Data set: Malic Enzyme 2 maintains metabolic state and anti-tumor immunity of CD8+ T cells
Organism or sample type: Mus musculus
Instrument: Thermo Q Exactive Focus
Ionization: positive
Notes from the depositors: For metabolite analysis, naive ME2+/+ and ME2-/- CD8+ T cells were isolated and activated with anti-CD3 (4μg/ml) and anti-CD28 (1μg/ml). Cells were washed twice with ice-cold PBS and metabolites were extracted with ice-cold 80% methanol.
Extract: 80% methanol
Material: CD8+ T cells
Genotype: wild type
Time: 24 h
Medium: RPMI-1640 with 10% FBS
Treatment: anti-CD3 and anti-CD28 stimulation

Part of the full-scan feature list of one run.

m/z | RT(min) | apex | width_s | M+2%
371.212 | 17.59 | 1.4e5 | 11 | -
257.109 | 17.59 | 1.4e5 | 11 | -
213.075 | 17.59 | 1.2e5 | 14 | -
259.075 | 17.60 | 2.1e5 | 13 | -
175.088 | 17.60 | 2.0e5 | 9 | -
175.152 | 17.60 | 2.0e5 | 9 | -
112.087 | 17.60 | 1.8e5 | 19 | -
273.087 | 17.60 | 1.7e5 | 13 | -
291.098 | 17.60 | 1.5e5 | 9 | -
295.069 | 17.60 | 1.4e5 | 12 | -
349.231 | 17.60 | 1.2e5 | 9 | -
142.035 | 17.62 | 2.4e6 | 87 | -
176.116 | 17.62 | 1.2e6 | 19 | -
158.092 | 17.62 | 1.1e6 | 20 | -
175.115 | 17.62 | 7.1e5 | 15 | -
175.124 | 17.62 | 6.4e5 | 15 | -
177.123 | 17.62 | 3.7e5 | 19 | -
176.125 | 17.62 | 2.3e5 | 14 | -
198.104 | 17.62 | 1.9e5 | 11 | -
175.110 | 17.62 | 1.5e5 | 7 | -
180.074 | 17.62 | 1.3e5 | 9 | -
235.057 | 17.62 | 1.2e5 | 18 | -
325.047 | 17.62 | 1.1e5 | 17 | -
130.097 | 17.64 | 7.2e5 | 17 | -
199.039 | 17.64 | 4.2e5 | 246 | -
175.086 | 17.64 | 2.6e5 | 21 | -
175.114 | 17.65 | 5.5e5 | 16 | -
130.086 | 17.67 | 1.1e6 | 15 | -
191.077 | 17.68 | 3.9e5 | 16 | -
169.095 | 17.68 | 3.4e5 | 15 | -
245.081 | 17.68 | 1.5e5 | 12 | -
371.316 | 17.68 | 1.1e5 | 74 | -
149.023 | 17.71 | 2.0e6 | 150 | -
175.124 | 17.76 | 4.4e5 | 14 | -
217.107 | 17.77 | 4.6e5 | 168 | -
73.084 | 17.77 | 1.7e5 | 223 | -
74.096 | 17.79 | 1.5e6 | 125 | -
175.126 | 17.79 | 2.0e5 | 22 | -
611.185 | 17.79 | 1.2e5 | 581 | -
175.114 | 17.85 | 3.2e5 | 13 | -
198.971 | 17.85 | 1.3e5 | 225 | -
324.217 | 17.92 | 1.6e5 | 456 | -
189.135 | 17.95 | 3.0e5 | 16 | -
338.163 | 17.98 | 1.7e5 | 250 | -
304.124 | 18.00 | 1.2e5 | 172 | -
88.076 | 18.05 | 1.5e6 | 111 | -
149.023 | 18.06 | 2.0e6 | 28 | -
175.121 | 18.09 | 4.1e5 | 6 | -
134.996 | 18.15 | 1.3e5 | 359 | -
175.115 | 18.15 | 1.2e5 | 7 | -
189.160 | 18.18 | 6.9e5 | 24 | -
367.182 | 18.26 | 1.4e5 | 18 | -
98.071 | 18.27 | 1.4e5 | 5 | -
161.128 | 18.37 | 9.7e5 | 12 | -
144.102 | 18.37 | 3.0e5 | 12 | -
260.197 | 18.40 | 4.7e5 | 12 | -
246.181 | 18.46 | 1.9e6 | 11 | -
149.023 | 18.46 | 1.9e6 | 5 | -
243.158 | 18.49 | 1.1e5 | 10 | -
214.647 | 18.52 | 1.3e5 | 8 | -
89.107 | 18.55 | 6.6e5 | 270 | -
263.038 | 18.64 | 2.4e5 | 122 | -
297.022 | 18.67 | 2.2e5 | 136 | -
357.250 | 18.69 | 1.7e6 | 15 | -
179.128 | 18.73 | 5.8e5 | 14 | -
338.955 | 18.73 | 1.1e5 | 138 | -
98.975 | 18.75 | 1.9e6 | 33 | -
188.176 | 18.78 | 1.2e6 | 233 | -
195.977 | 18.79 | 8.4e5 | 222 | -
297.991 | 18.79 | 1.2e5 | 261 | -
72.081 | 18.91 | 2.4e6 | 62 | -
119.118 | 18.96 | 2.9e5 | 33 | -
189.179 | 18.97 | 1.2e5 | 200 | -
301.968 | 19.05 | 1.5e6 | 235 | -
98.071 | 19.08 | 1.8e5 | 15 | -
259.957 | 19.11 | 8.6e5 | 214 | 18
302.968 | 19.11 | 1.9e5 | 131 | -
123.040 | 19.13 | 1.1e5 | 191 | -
538.162 | 19.16 | 1.6e5 | 589 | -
175.144 | 19.17 | 1.8e5 | 41 | -
369.250 | 19.20 | 3.0e5 | 18 | -
300.933 | 19.20 | 1.5e5 | 144 | -
277.968 | 19.23 | 1.5e5 | 163 | -
185.128 | 19.23 | 1.2e5 | 18 | -
218.186 | 19.26 | 5.3e5 | 208 | -
217.107 | 19.37 | 4.3e5 | 46 | -
167.048 | 19.42 | 5.8e5 | 205 | -
303.965 | 19.42 | 2.3e5 | 186 | -
149.023 | 19.45 | 2.4e6 | 78 | -
184.045 | 19.58 | 2.2e6 | 77 | -
339.923 | 19.58 | 1.2e5 | 105 | -
217.107 | 19.60 | 4.2e5 | 9 | -
321.913 | 19.61 | 2.0e5 | 98 | -
240.012 | 19.67 | 1.1e5 | 121 | -
217.107 | 19.69 | 4.2e5 | 14 | -
201.026 | 19.78 | 2.1e5 | 345 | -
98.975 | 19.80 | 1.9e6 | 8 | -
278.952 | 19.80 | 3.4e5 | 242 | -
222.001 | 19.80 | 1.9e5 | 147 | -
149.023 | 19.81 | 2.3e6 | 4 | -
